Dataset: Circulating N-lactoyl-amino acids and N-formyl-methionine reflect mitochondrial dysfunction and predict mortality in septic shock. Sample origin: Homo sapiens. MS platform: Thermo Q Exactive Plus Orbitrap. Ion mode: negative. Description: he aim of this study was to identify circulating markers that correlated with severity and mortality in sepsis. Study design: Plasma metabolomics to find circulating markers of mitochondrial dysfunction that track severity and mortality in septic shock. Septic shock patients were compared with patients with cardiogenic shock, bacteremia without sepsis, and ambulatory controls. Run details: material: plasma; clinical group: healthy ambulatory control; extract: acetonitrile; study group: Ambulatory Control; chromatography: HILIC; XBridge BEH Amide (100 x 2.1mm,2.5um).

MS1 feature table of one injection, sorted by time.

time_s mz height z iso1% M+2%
160 136.052 1.9e5 - - -
160 117.051 1.5e5 - - -
160 71.050 1.3e5 - - -
160 208.062 1.3e5 - - -
160 183.061 1.1e5 - - -
160 171.066 1.0e5 - - -
160 450.313 9.5e4 - - -
160 125.900 9.5e4 - - -
160 100.986 9.4e4 - - -
160 154.062 8.5e4 - - -
160 123.045 5.1e4 - - -
160 537.251 5.1e4 - - -
160 165.078 4.8e4 - - -
161 149.045 1.5e5 - - -
161 281.051 9.0e4 - - -
161 368.208 5.8e4 - - -
161 250.109 5.7e4 - - -
161 87.020 5.4e4 - - -
161 162.023 5.1e4 - - -
161 155.035 4.7e4 - - -
162 213.017 5.9e5 - - -
162 219.038 3.3e5 - - -
162 114.020 2.5e5 - - -
162 215.014 1.9e5 - - -
162 164.002 1.4e5 - - -
162 190.994 1.2e5 - - -
162 221.035 1.2e5 - - -
162 233.045 9.6e4 - - -
162 90.023 8.3e4 - - -
162 99.045 7.0e4 - - -
162 571.345 6.2e4 - - -
162 142.996 5.5e4 - - -
162 208.935 4.9e4 - - -
162 243.081 3.8e4 - - -
163 140.047 2.5e5 - - -
163 125.024 2.5e5 - - -
163 209.068 2.1e5 1 16 -
163 142.051 1.8e5 - - -
163 172.022 1.8e5 - - -
163 194.004 1.0e5 - - -
163 361.089 7.8e4 - - -
163 148.983 7.6e4 - - -
163 265.056 7.2e4 - - -
163 166.095 6.6e4 - - -
163 151.997 4.8e4 - - -
163 151.993 4.7e4 - - -
163 268.067 3.9e4 - - -
165 143.108 9.4e5 1 9 -
165 125.036 4.7e5 - - -
165 227.087 2.6e5 - - -
165 167.066 2.4e5 - - -
165 96.970 2.2e5 - - -
165 221.999 1.1e5 - - -
165 218.989 9.2e4 - - -
165 98.967 9.1e4 - - -
165 166.027 6.0e4 - - -
165 339.081 5.1e4 - - -
165 194.906 5.1e4 - - -
165 348.104 4.7e4 - - -
165 228.028 4.1e4 - - -
166 257.078 1.0e6 1 11 -
166 200.017 4.5e5 - - -
166 161.046 4.0e5 1 9 -
166 197.007 3.6e5 - - -
166 221.067 2.5e5 - - -
166 197.022 1.3e5 - - -
166 86.970 1.2e5 - - -
166 203.042 1.2e5 - - -
166 345.094 8.6e4 - - -
166 144.967 6.1e4 - - -
166 188.060 5.0e4 - - -
166 199.019 4.8e4 - - -
166 225.009 4.0e4 - - -
166 310.015 3.7e4 - - -
167 165.092 5.7e5 - - -
167 128.035 4.4e5 - - -
167 127.001 1.9e5 - - -
167 317.099 1.4e5 - - -
167 260.064 1.4e5 - - -
167 153.042 8.3e4 - - -
167 349.243 6.2e4 - - -
167 199.038 6.1e4 - - -
167 212.981 4.6e4 - - -
167 211.055 4.1e4 - - -
167 119.062 4.0e4 - - -
167 269.114 3.8e4 - - -
168 110.072 2.4e5 - - -
168 203.027 1.6e5 - - -
168 437.168 1.2e5 1 28 -
168 155.071 1.2e5 - - -
168 210.089 8.5e4 - - -
168 145.025 6.2e4 - - -
168 117.013 5.5e4 - - -
168 346.224 4.8e4 - - -
168 147.977 4.3e4 - - -
168 215.990 4.3e4 - - -
168 239.060 4.0e4 - - -
170 497.178 3.9e5 1 24 -
170 320.074 3.1e5 1 13 -
170 196.048 2.4e5 - - -
170 97.041 2.2e5 - - -
170 277.048 1.1e5 - - -
170 300.039 1.1e5 - - -
170 130.011 1.0e5 - - -
170 163.061 8.4e4 - - -
170 229.002 7.1e4 - - -
170 87.020 6.3e4 - - -
171 352.101 1.4e5 - - -
171 239.113 6.3e4 - - -
171 436.135 5.0e4 - - -
171 313.025 4.8e4 - - -
171 242.100 4.8e4 - - -
171 240.109 4.1e4 - - -
171 223.082 4.0e4 - - -
171 308.187 3.9e4 - - -
172 349.091 2.5e5 1 18 -
172 501.174 2.2e5 1 30 -
172 523.156 1.7e5 1 26 -
172 117.059 1.5e5 - - -
172 545.138 1.3e5 - - -
172 371.072 1.1e5 - - -
172 265.075 6.7e4 - - -
172 199.059 6.4e4 - - -
172 227.054 5.0e4 - - -
172 321.030 4.9e4 - - -
172 539.130 4.8e4 - - -
172 353.066 4.7e4 - - -
172 436.148 4.5e4 - - -
172 339.018 4.5e4 - - -
172 335.007 4.3e4 - - -
172 159.077 4.0e4 - - -
172 365.064 3.9e4 - - -
172 103.957 3.9e4 - - -
172 230.064 3.8e4 - - -
172 117.063 3.7e4 - - -
173 128.035 4.5e5 - - -
173 117.051 1.8e5 - - -
173 319.033 1.4e5 - - -
173 262.078 1.3e5 - - -
173 132.075 1.2e5 - - -
173 324.070 1.2e5 - - -
173 117.061 6.8e4 - - -
173 449.105 6.4e4 - - -
173 374.083 6.2e4 - - -
173 217.089 6.0e4 - - -
173 239.073 5.6e4 - - -
173 217.084 4.4e4 - - -
173 243.171 4.2e4 - - -
173 367.039 4.1e4 - - -
175 169.012 2.8e5 - - -
175 149.945 4.2e4 - - -
175 239.134 3.9e4 - - -
175 239.116 3.7e4 - - -
176 73.030 5.5e5 - - -
176 117.052 1.7e5 - - -
176 239.216 8.3e4 - - -
176 117.098 7.5e4 - - -
176 359.051 5.4e4 - - -
176 119.068 4.7e4 - - -
177 98.025 4.8e5 - - -
177 200.033 7.0e4 - - -
177 186.041 6.2e4 - - -
177 359.026 3.7e4 - - -
178 133.051 3.9e5 - - -
179 91.040 9.3e4 - - -
179 149.082 8.5e4 - - -
179 320.065 4.0e4 - - -
179 74.962 4.0e4 - - -
179 148.070 3.7e4 - - -
181 261.074 9.2e5 - - -
181 85.030 5.1e5 - - -
181 284.089 2.5e5 1 14 -
181 343.077 2.1e5 1 16 -
181 581.241 1.1e5 - - -
181 129.014 4.3e4 - - -
181 168.111 4.3e4 - - -
182 321.096 2.0e5 1 22 -
182 134.047 9.7e4 - - -
182 301.067 9.4e4 - - -
182 341.110 7.0e4 - - -
182 383.070 5.2e4 - - -
182 152.046 4.1e4 - - -
182 236.971 4.0e4 - - -
182 120.057 4.0e4 - - -
182 93.002 3.9e4 - - -
183 147.066 6.2e5 - - -
183 216.034 5.0e5 - - -
183 91.030 2.8e5 - - -
183 177.040 2.5e5 - - -
183 213.002 1.0e5 - - -
183 389.095 6.1e4 - - -
183 453.102 5.0e4 - - -
183 179.047 4.9e4 - - -
184 159.103 1.5e5 - - -
184 137.024 1.4e5 - - -
184 344.208 1.3e5 - - -
184 275.997 7.9e4 - - -
184 405.029 5.8e4 - - -
184 262.620 5.7e4 - - -
184 183.986 4.8e4 - - -
184 213.997 4.7e4 - - -
184 93.035 3.9e4 - - -
186 157.013 5.3e5 - - -
186 293.052 2.7e5 - - -
186 397.113 2.3e5 - - -
186 217.034 1.6e5 - - -
186 135.012 1.2e5 - - -
186 221.067 1.0e5 - - -
186 422.121 8.2e4 - - -
186 106.041 7.7e4 - - -
186 284.187 7.1e4 - - -
187 192.990 4.7e5 - - -
187 297.051 4.0e5 1 11 31
187 142.066 2.9e5 - - -
187 483.162 2.9e5 1 27 -
187 124.002 2.2e5 - - -
187 194.987 1.3e5 - - -
187 300.218 4.7e4 - - -
187 236.009 3.7e4 - - -
188 435.089 6.8e5 - - -
188 306.058 5.5e5 1 9 -
188 119.947 1.4e5 - - -
188 125.900 1.3e5 - - -
188 245.130 9.9e4 - - -
188 240.197 6.5e4 - - -
188 239.009 6.5e4 - - -
188 286.068 4.9e4 - - -
188 143.021 3.8e4 - - -
189 186.056 6.5e5 1 11 -
189 197.808 2.1e5 - - -
189 383.047 2.1e5 - - -
189 195.087 1.6e5 - - -
189 135.066 1.5e5 - - -
189 191.108 7.5e4 - - -
190 303.083 3.1e5 - - -
190 201.027 2.4e5 - - -
190 425.120 1.7e5 - - -
190 356.140 1.7e5 - - -
190 465.100 1.6e5 - - -
190 378.122 1.4e5 - - -
190 227.104 1.1e5 - - -
190 152.939 8.9e4 - - -
190 278.989 8.4e4 - - -
190 162.866 7.6e4 - - -
190 129.024 7.1e4 - - -
190 127.897 7.0e4 - - -
190 123.056 5.3e4 - - -
191 269.151 1.0e6 1 17 -
191 250.949 6.4e5 - - -
191 92.026 6.1e5 - - -
191 290.919 5.9e5 - - -
191 108.902 5.6e5 - - -
191 73.030 5.3e5 - - -
191 98.967 4.7e5 - - -
191 252.946 4.4e5 - - -
191 123.902 4.2e5 - - -
191 169.834 3.7e5 - - -
191 213.017 3.7e5 - - -
191 339.050 3.6e5 - - -
191 167.837 3.6e5 - - -
191 293.997 2.4e5 - - -
191 158.871 2.2e5 - - -
191 443.075 2.0e5 - - -
191 302.899 2.0e5 - - -
191 304.897 2.0e5 - - -
191 160.868 1.9e5 - - -
191 112.047 1.9e5 - - -
191 482.919 1.9e5 - - -
191 281.106 1.7e5 - - -
191 166.860 1.7e5 - - -
191 200.057 1.6e5 - - -
191 320.164 1.6e5 - - -
191 358.137 1.4e5 - - -
191 480.922 1.3e5 - - -
191 618.958 1.3e5 - - -
191 215.014 1.3e5 - - -
191 616.961 1.2e5 - - -
191 337.040 1.1e5 - - -
191 266.923 1.1e5 - - -
191 134.074 1.1e5 - - -
191 228.966 1.1e5 - - -
191 187.134 1.0e5 - - -
191 306.893 9.6e4 - - -
191 168.034 9.5e4 - - -
191 305.127 9.3e4 - - -
191 202.072 9.2e4 - - -
191 380.119 9.1e4 - - -
191 254.943 9.0e4 - - -
191 152.035 8.1e4 - - -
191 484.917 7.8e4 - - -
191 230.964 7.6e4 - - -
191 296.990 5.2e4 - - -
191 216.088 4.4e4 - - -
193 136.892 9.7e5 - - -
193 99.009 6.6e5 - - -
193 280.037 6.6e5 - - -
193 136.028 4.4e5 - - -
193 110.899 4.1e5 - - -
193 101.025 4.0e5 - - -
193 110.025 3.1e5 - - -
193 281.020 2.4e5 - - -
193 282.033 2.2e5 - - -
193 342.025 1.4e5 - - -
193 122.976 1.1e5 - - -
193 268.920 9.4e4 - - -
193 90.010 8.2e4 - - -
193 173.057 7.6e4 - - -
193 82.030 7.2e4 - - -
193 173.829 7.1e4 - - -
193 70.261 6.7e4 - - -
193 402.182 6.5e4 - - -
193 315.164 6.5e4 - - -
193 620.955 6.3e4 - - -
193 156.878 5.7e4 - - -
193 153.031 5.5e4 - - -
193 342.078 5.4e4 - - -
193 264.018 5.3e4 - - -
194 210.842 4.8e5 - - -
194 144.045 3.8e5 - - -
194 170.997 3.7e5 - - -
194 142.015 1.9e5 - - -
194 224.819 1.4e5 - - -
194 226.816 1.3e5 - - -
194 137.892 1.2e5 - - -
194 112.045 1.2e5 - - -
194 329.152 1.2e5 - - -
194 228.813 1.1e5 - - -
194 398.104 1.1e5 - - -
194 178.064 9.4e4 - - -
194 239.040 9.1e4 - - -
194 208.062 8.8e4 - - -
194 281.115 8.5e4 - - -
194 301.051 8.4e4 - - -
194 112.040 8.3e4 - - -
194 344.023 7.0e4 - - -
194 170.855 6.8e4 - - -
194 132.954 5.5e4 - - -
194 311.077 4.6e4 - - -
195 149.045 6.4e5 - - -
195 309.102 5.9e5 - - -
195 98.967 5.7e5 - - -
195 154.881 4.5e5 - - -
195 135.895 4.0e5 - - -
195 208.845 3.9e5 - - -
195 147.030 3.6e5 - - -
195 214.028 3.2e5 - - -
195 284.775 2.3e5 - - -
195 167.002 2.0e5 - - -
195 171.832 1.9e5 - - -
195 219.037 1.8e5 - - -
195 168.858 1.7e5 - - -
195 279.064 1.6e5 - - -
195 272.796 1.6e5 - - -
195 191.013 1.5e5 - - -
195 282.778 1.5e5 - - -
195 291.112 1.3e5 - - -
195 129.014 1.3e5 - - -
195 216.025 1.2e5 - - -
195 383.013 1.1e5 - - -
195 476.183 1.0e5 - - -
195 292.916 1.0e5 - - -
195 111.009 9.9e4 - - -
195 342.734 9.7e4 - - -
195 239.069 9.2e4 - - -
195 366.205 9.1e4 - - -
195 199.805 8.9e4 - - -
195 186.077 7.7e4 - - -
195 248.096 6.8e4 - - -
195 433.236 6.6e4 - - -
195 262.060 6.5e4 - - -
195 207.087 6.2e4 - - -
195 191.057 5.9e4 - - -
195 385.151 5.8e4 - - -
195 200.986 5.8e4 - - -
195 291.136 5.8e4 - - -
195 199.098 5.4e4 - - -
195 273.057 5.2e4 - - -
195 269.175 4.8e4 - - -
196 161.009 8.0e5 1 10 -
196 113.049 7.0e5 - - -
196 268.801 6.7e5 - - -
196 267.109 6.4e5 - - -
196 270.798 4.5e5 - - -
196 266.804 4.3e5 - - -
196 160.842 3.7e5 - - -
196 162.839 3.6e5 1 14 -
196 255.087 2.9e5 - - -
196 212.839 2.9e5 - - -
196 134.061 2.2e5 - - -
196 293.176 2.1e5 - - -
196 326.759 2.0e5 - - -
196 159.030 1.8e5 - - -
196 286.772 1.8e5 - - -
196 275.036 1.6e5 - - -
196 125.900 1.4e5 - - -
196 302.065 1.3e5 - - -
196 83.014 1.1e5 - - -
196 291.075 1.0e5 - - -
196 344.730 9.9e4 - - -
196 140.035 9.8e4 - - -
